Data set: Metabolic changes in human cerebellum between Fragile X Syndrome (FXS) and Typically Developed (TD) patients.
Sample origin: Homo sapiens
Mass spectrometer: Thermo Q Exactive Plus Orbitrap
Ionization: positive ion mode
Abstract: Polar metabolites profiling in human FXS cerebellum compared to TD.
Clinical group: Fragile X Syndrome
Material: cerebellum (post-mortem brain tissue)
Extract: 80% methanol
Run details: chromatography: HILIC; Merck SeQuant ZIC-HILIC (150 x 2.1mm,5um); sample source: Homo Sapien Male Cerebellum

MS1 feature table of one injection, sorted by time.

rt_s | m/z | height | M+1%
741 | 834.840 | 4.4e4 | -
741 | 114.055 | 2.8e4 | -
741 | 185.117 | 2.3e4 | -
741 | 166.123 | 2.2e4 | -
743 | 212.128 | 2.6e4 | -
743 | 684.202 | 2.4e4 | -
744 | 212.085 | 5.8e4 | -
744 | 89.073 | 2.8e4 | -
744 | 158.992 | 2.3e4 | -
746 | 88.079 | 3.6e4 | -
747 | 88.078 | 9.5e4 | -
747 | 123.081 | 2.3e4 | -
747 | 209.075 | 2.0e4 | -
747 | 131.082 | 2.0e4 | -
749 | 232.165 | 2.5e5 | -
749 | 204.134 | 6.4e4 | -
749 | 231.069 | 5.0e4 | -
749 | 134.081 | 4.2e4 | -
749 | 143.082 | 3.2e4 | -
749 | 265.104 | 2.8e4 | -
749 | 171.100 | 2.4e4 | -
749 | 212.109 | 2.1e4 | -
749 | 311.036 | 2.0e4 | -
749 | 227.010 | 2.0e4 | -
750 | 169.095 | 1.9e5 | -
750 | 146.165 | 1.2e5 | -
750 | 212.106 | 6.6e4 | -
750 | 207.051 | 4.9e4 | -
750 | 225.014 | 4.7e4 | -
750 | 766.620 | 4.5e4 | -
750 | 148.110 | 4.4e4 | -
750 | 230.175 | 3.2e4 | -
750 | 218.186 | 3.2e4 | -
750 | 98.985 | 2.3e4 | -
750 | 136.112 | 2.3e4 | -
750 | 139.087 | 2.2e4 | -
751 | 191.077 | 2.4e5 | -
751 | 358.200 | 2.2e5 | 17
751 | 243.025 | 6.7e4 | -
751 | 349.138 | 6.0e4 | -
751 | 245.057 | 4.6e4 | -
751 | 322.991 | 2.8e4 | -
751 | 97.040 | 2.7e4 | -
751 | 245.020 | 2.4e4 | -
751 | 184.133 | 2.0e4 | -
753 | 244.059 | 1.7e5 | -
753 | 212.085 | 7.2e4 | -
753 | 212.085 | 6.5e4 | -
753 | 303.214 | 5.2e4 | -
753 | 365.105 | 4.4e4 | -
753 | 371.120 | 3.8e4 | -
753 | 235.080 | 3.8e4 | -
753 | 381.079 | 3.1e4 | -
753 | 236.073 | 3.0e4 | -
753 | 364.121 | 2.9e4 | -
753 | 164.092 | 2.6e4 | -
753 | 210.109 | 2.5e4 | -
753 | 100.040 | 2.3e4 | -
753 | 83.050 | 2.1e4 | -
754 | 246.054 | 6.2e4 | -
754 | 134.081 | 4.3e4 | -
754 | 301.009 | 3.3e4 | -
754 | 124.112 | 2.6e4 | -
754 | 129.066 | 2.6e4 | -
754 | 168.102 | 1.9e4 | -
756 | 132.077 | 1.2e5 | -
756 | 333.169 | 9.9e4 | -
756 | 171.157 | 2.8e4 | -
756 | 300.906 | 2.5e4 | -
757 | 96.064 | 2.5e4 | -
759 | 155.107 | 3.2e4 | -
759 | 228.123 | 3.0e4 | -
759 | 353.207 | 2.2e4 | -
760 | 87.056 | 3.1e4 | -
760 | 684.202 | 2.5e4 | -
760 | 206.083 | 2.4e4 | -
760 | 184.170 | 2.1e4 | -
762 | 173.165 | 2.7e4 | -
762 | 220.894 | 2.7e4 | -
763 | 258.939 | 3.0e4 | -
763 | 82.014 | 2.8e4 | -
763 | 214.981 | 2.6e4 | -
763 | 309.041 | 2.5e4 | -
765 | 140.107 | 3.1e4 | -
765 | 533.388 | 2.4e4 | -
765 | 132.089 | 2.4e4 | -
765 | 184.889 | 2.3e4 | -
765 | 307.949 | 2.1e4 | -
765 | 150.991 | 2.0e4 | -
766 | 122.006 | 2.3e4 | -
766 | 159.157 | 2.0e4 | -
767 | 265.104 | 2.8e4 | -
767 | 297.242 | 2.8e4 | -
769 | 344.059 | 2.3e5 | -
769 | 367.135 | 1.9e5 | -
769 | 366.041 | 5.1e4 | -
769 | 419.023 | 3.3e4 | -
769 | 185.129 | 2.4e4 | -
770 | 360.033 | 5.0e4 | -
770 | 304.066 | 4.8e4 | -
770 | 88.073 | 4.6e4 | -
770 | 129.066 | 2.2e4 | -
772 | 89.073 | 2.6e4 | -
772 | 216.878 | 2.4e4 | -
772 | 208.133 | 2.3e4 | -
772 | 140.996 | 2.2e4 | -
773 | 313.176 | 2.9e4 | -
773 | 202.144 | 2.5e4 | -
773 | 855.862 | 2.0e4 | -
775 | 768.968 | 9.8e4 | -
775 | 651.052 | 6.7e4 | -
776 | 846.064 | 7.2e4 | -
776 | 604.478 | 3.8e4 | -
776 | 830.671 | 3.1e4 | -
776 | 73.077 | 2.3e4 | -
776 | 125.082 | 2.3e4 | -
776 | 206.083 | 2.2e4 | -
778 | 176.116 | 2.6e5 | -
778 | 769.242 | 2.2e5 | -
778 | 769.150 | 2.1e5 | -
778 | 704.972 | 1.9e5 | 127
778 | 386.207 | 1.9e5 | 13
778 | 116.071 | 1.3e5 | -
778 | 213.075 | 9.5e4 | -
778 | 845.964 | 8.3e4 | -
778 | 272.065 | 7.4e4 | -
778 | 604.548 | 3.8e4 | -
778 | 238.115 | 3.0e4 | -
778 | 157.109 | 2.8e4 | -
778 | 255.016 | 2.7e4 | -
778 | 107.050 | 2.3e4 | -
779 | 130.098 | 1.2e5 | -
779 | 219.083 | 1.2e5 | -
779 | 158.093 | 1.2e5 | -
779 | 769.424 | 1.1e5 | -
779 | 769.515 | 7.3e4 | -
779 | 253.020 | 7.3e4 | -
779 | 651.129 | 6.8e4 | -
779 | 650.975 | 6.8e4 | -
779 | 651.206 | 6.5e4 | -
779 | 129.114 | 4.7e4 | -
779 | 405.150 | 4.2e4 | -
779 | 274.060 | 2.7e4 | -
780 | 175.113 | 1.4e5 | -
780 | 175.127 | 1.1e5 | -
780 | 704.888 | 8.8e4 | -
780 | 846.164 | 6.6e4 | -
780 | 235.057 | 4.9e4 | -
780 | 179.090 | 4.6e4 | -
780 | 939.846 | 4.3e4 | -
780 | 846.365 | 4.0e4 | -
780 | 140.082 | 2.8e4 | -
780 | 129.139 | 1.8e4 | -
782 | 705.139 | 2.8e5 | -
782 | 705.222 | 2.6e5 | -
782 | 769.333 | 2.5e5 | -
782 | 769.059 | 2.3e5 | -
782 | 175.109 | 5.8e4 | -
782 | 845.763 | 4.5e4 | 120
782 | 127.098 | 3.7e4 | -
782 | 219.028 | 2.8e4 | -
783 | 604.692 | 3.4e4 | -
783 | 176.092 | 2.5e4 | -
785 | 705.055 | 2.6e5 | 87
785 | 132.077 | 2.0e5 | -
785 | 705.556 | 1.0e5 | -
785 | 768.876 | 6.0e4 | -
785 | 231.039 | 4.1e4 | -
785 | 199.170 | 2.6e4 | -
785 | 126.092 | 2.4e4 | -
785 | 182.190 | 2.1e4 | -
786 | 133.076 | 2.8e5 | 17
786 | 260.172 | 6.2e4 | -
786 | 174.113 | 3.1e4 | -
786 | 180.138 | 3.0e4 | -
786 | 190.050 | 2.9e4 | -
786 | 219.174 | 2.8e4 | -
788 | 705.473 | 1.5e5 | -
788 | 195.138 | 2.3e4 | -
789 | 200.201 | 3.3e4 | -
789 | 353.207 | 2.8e4 | -
789 | 195.088 | 2.7e4 | -
789 | 120.102 | 2.0e4 | -
791 | 122.077 | 5.9e4 | -
791 | 256.263 | 2.5e4 | -
791 | 285.200 | 2.5e4 | -
791 | 166.123 | 2.4e4 | -
791 | 168.102 | 2.3e4 | -
792 | 651.283 | 5.7e4 | -
792 | 136.087 | 2.8e4 | -
792 | 254.898 | 2.6e4 | -
792 | 325.220 | 2.5e4 | -
794 | 258.939 | 3.3e4 | -
794 | 100.040 | 2.7e4 | -
794 | 249.929 | 2.3e4 | -
794 | 212.109 | 2.2e4 | -
794 | 211.169 | 2.2e4 | -
794 | 182.118 | 1.8e4 | -
795 | 74.099 | 1.1e5 | -
795 | 769.697 | 4.1e4 | -
795 | 116.976 | 2.8e4 | -
795 | 533.387 | 2.7e4 | -
795 | 758.221 | 2.7e4 | -
795 | 156.158 | 2.6e4 | -
795 | 182.009 | 2.6e4 | -
795 | 189.122 | 2.4e4 | -
795 | 123.080 | 2.3e4 | -
795 | 183.149 | 2.1e4 | -
796 | 160.901 | 1.0e5 | -
796 | 134.081 | 4.2e4 | -
796 | 274.274 | 3.6e4 | -
796 | 204.123 | 3.2e4 | -
796 | 206.083 | 3.0e4 | -
796 | 200.863 | 3.0e4 | -
796 | 208.133 | 2.4e4 | -
796 | 253.216 | 2.3e4 | -
796 | 124.112 | 2.3e4 | -
796 | 444.332 | 2.0e4 | -
798 | 164.107 | 2.6e4 | -
798 | 87.045 | 2.5e4 | -
798 | 81.070 | 2.5e4 | -
798 | 126.103 | 2.5e4 | -
798 | 96.064 | 2.1e4 | -
798 | 115.095 | 2.0e4 | -
799 | 213.148 | 2.6e4 | -
799 | 420.332 | 2.6e4 | -
799 | 437.345 | 2.5e4 | -
799 | 153.102 | 2.2e4 | -
799 | 169.086 | 1.9e4 | -
801 | 258.279 | 2.0e4 | -
802 | 160.108 | 2.8e4 | -
804 | 294.207 | 2.2e4 | -
807 | 124.041 | 4.4e4 | -
807 | 181.122 | 2.8e4 | -
807 | 253.180 | 2.0e4 | -
807 | 173.165 | 1.9e4 | -
807 | 184.170 | 1.8e4 | -
808 | 169.122 | 1.8e4 | -
810 | 152.107 | 3.0e4 | -
810 | 147.065 | 2.7e4 | -
810 | 247.897 | 2.5e4 | -
810 | 107.967 | 2.2e4 | -
810 | 183.186 | 2.1e4 | -
810 | 190.050 | 1.9e4 | -
811 | 157.097 | 2.9e4 | -
811 | 221.928 | 2.8e4 | -
811 | 159.149 | 2.5e4 | -
811 | 212.128 | 2.0e4 | -
812 | 134.081 | 5.8e4 | -
812 | 325.220 | 2.2e4 | -
814 | 132.077 | 1.4e5 | -
814 | 117.066 | 2.8e4 | -
814 | 174.112 | 2.7e4 | -
814 | 140.082 | 2.6e4 | -
814 | 149.096 | 2.2e4 | -
814 | 536.165 | 2.2e4 | -
814 | 126.103 | 2.1e4 | -
814 | 166.046 | 2.0e4 | -
815 | 250.927 | 5.4e4 | -
815 | 704.971 | 4.2e4 | -
815 | 162.983 | 4.1e4 | -
815 | 97.040 | 2.9e4 | -
815 | 209.154 | 2.6e4 | -
815 | 254.898 | 2.3e4 | -
815 | 212.109 | 1.9e4 | -
817 | 133.076 | 2.7e5 | -
817 | 139.087 | 2.8e4 | -
817 | 214.981 | 2.7e4 | -
817 | 219.174 | 2.6e4 | -
817 | 144.066 | 2.3e4 | -
820 | 333.169 | 2.7e4 | -
820 | 610.184 | 2.7e4 | -
820 | 155.957 | 2.0e4 | -
821 | 712.150 | 3.3e4 | -
821 | 136.112 | 3.1e4 | -
821 | 235.080 | 2.1e4 | -
821 | 120.089 | 2.0e4 | -
823 | 830.422 | 3.7e4 | -
824 | 143.118 | 2.2e4 | -
826 | 164.092 | 2.8e4 | -
826 | 156.955 | 2.5e4 | -
826 | 183.149 | 2.3e4 | -
826 | 796.541 | 2.3e4 | -
826 | 187.097 | 2.2e4 | -
826 | 212.033 | 1.9e4 | -
827 | 142.098 | 2.6e4 | -
827 | 198.962 | 2.6e4 | -
827 | 166.065 | 2.3e4 | -
827 | 197.165 | 2.3e4 | -
827 | 238.936 | 2.1e4 | -
828 | 128.954 | 2.4e5 | -
828 | 758.220 | 2.5e4 | -
828 | 256.263 | 2.4e4 | -
828 | 169.086 | 1.9e4 | -
830 | 932.879 | 3.6e4 | -
830 | 192.138 | 3.1e4 | -
830 | 228.123 | 2.6e4 | -
830 | 294.227 | 2.3e4 | -
830 | 138.091 | 1.9e4 | -
831 | 201.976 | 3.9e4 | -
831 | 164.107 | 2.4e4 | -
833 | 212.106 | 5.3e4 | -
833 | 194.154 | 2.2e4 | -
833 | 308.279 | 2.0e4 | -
834 | 171.100 | 3.0e4 | -
834 | 140.082 | 2.9e4 | -
834 | 325.143 | 2.4e4 | -
836 | 285.181 | 2.4e4 | -
836 | 437.345 | 2.3e4 | -
836 | 98.985 | 2.3e4 | -
836 | 365.105 | 2.2e4 | -
837 | 932.998 | 4.0e4 | -
837 | 156.918 | 3.1e4 | -
837 | 753.518 | 2.8e4 | -
837 | 182.190 | 2.6e4 | -
837 | 195.088 | 2.4e4 | -
837 | 211.169 | 2.1e4 | -
837 | 201.123 | 1.7e4 | -
839 | 88.079 | 3.7e4 | -
839 | 258.170 | 2.8e4 | -
839 | 176.092 | 2.4e4 | -
839 | 158.922 | 1.9e4 | -
840 | 189.122 | 3.4e4 | -
840 | 119.090 | 2.7e4 | -
840 | 256.263 | 2.4e4 | -
840 | 83.050 | 2.4e4 | -
840 | 302.196 | 2.1e4 | -
841 | 134.081 | 4.0e4 | -
841 | 126.078 | 2.2e4 | -
841 | 184.181 | 1.9e4 | -
841 | 182.165 | 1.7e4 | -
843 | 219.027 | 2.5e4 | -
843 | 252.144 | 2.4e4 | -
843 | 183.149 | 2.1e4 | -
843 | 123.081 | 2.0e4 | -
844 | 173.156 | 1.7e4 | -
846 | 169.097 | 1.9e4 | -
846 | 125.096 | 1.6e4 | -
847 | 536.165 | 2.6e4 | -
847 | 209.154 | 2.5e4 | -
847 | 420.332 | 2.5e4 | -
847 | 182.118 | 2.0e4 | -
847 | 160.108 | 1.9e4 | -
847 | 226.180 | 1.8e4 | -
847 | 128.082 | 1.8e4 | -
849 | 120.089 | 2.5e4 | -
849 | 216.160 | 2.5e4 | -
849 | 143.012 | 2.0e4 | -
850 | 150.991 | 2.4e4 | -
850 | 100.040 | 2.2e4 | -
850 | 278.211 | 2.1e4 | -
852 | 216.878 | 2.7e4 | -
852 | 195.088 | 2.7e4 | -
852 | 198.185 | 2.6e4 | -
852 | 115.095 | 2.6e4 | -
852 | 229.236 | 2.4e4 | -
852 | 156.955 | 2.1e4 | -
852 | 370.202 | 2.0e4 | -
853 | 212.087 | 8.9e4 | -
853 | 149.096 | 2.7e4 | -
853 | 365.105 | 2.5e4 | -
853 | 285.181 | 2.5e4 | -
853 | 154.123 | 2.4e4 | -
853 | 151.087 | 2.0e4 | -
853 | 156.984 | 1.8e4 | -
855 | 254.898 | 2.7e4 | -
855 | 224.881 | 2.3e4 | -
855 | 227.164 | 2.1e4 | -
855 | 241.216 | 2.0e4 | -
855 | 114.105 | 1.7e4 | -
856 | 300.906 | 3.4e4 | -
856 | 136.087 | 2.1e4 | -
856 | 188.107 | 2.0e4 | -
856 | 136.076 | 1.7e4 | -
857 | 294.227 | 2.1e4 | -
860 | 144.065 | 2.5e4 | -
860 | 143.118 | 2.3e4 | -
860 | 184.133 | 2.1e4 | -
860 | 222.149 | 2.0e4 | -
860 | 139.941 | 1.8e4 | -
862 | 107.967 | 2.5e4 | -
862 | 169.086 | 2.0e4 | -
862 | 84.045 | 1.7e4 | -
863 | 196.876 | 3.1e4 | -
863 | 160.108 | 2.3e4 | -
863 | 270.243 | 1.6e4 | -
865 | 168.946 | 1.7e4 | -
866 | 146.081 | 2.3e5 | -
866 | 684.202 | 3.1e4 | -
866 | 81.070 | 2.7e4 | -
866 | 183.186 | 2.6e4 | -
866 | 136.112 | 2.1e4 | -
869 | 533.387 | 3.3e4 | -
869 | 174.149 | 2.6e4 | -
869 | 100.040 | 2.2e4 | -
869 | 294.206 | 2.0e4 | -
871 | 212.105 | 4.8e4 | -
871 | 304.175 | 3.3e4 | -
871 | 288.196 | 2.0e4 | -
871 | 105.070 | 2.0e4 | -
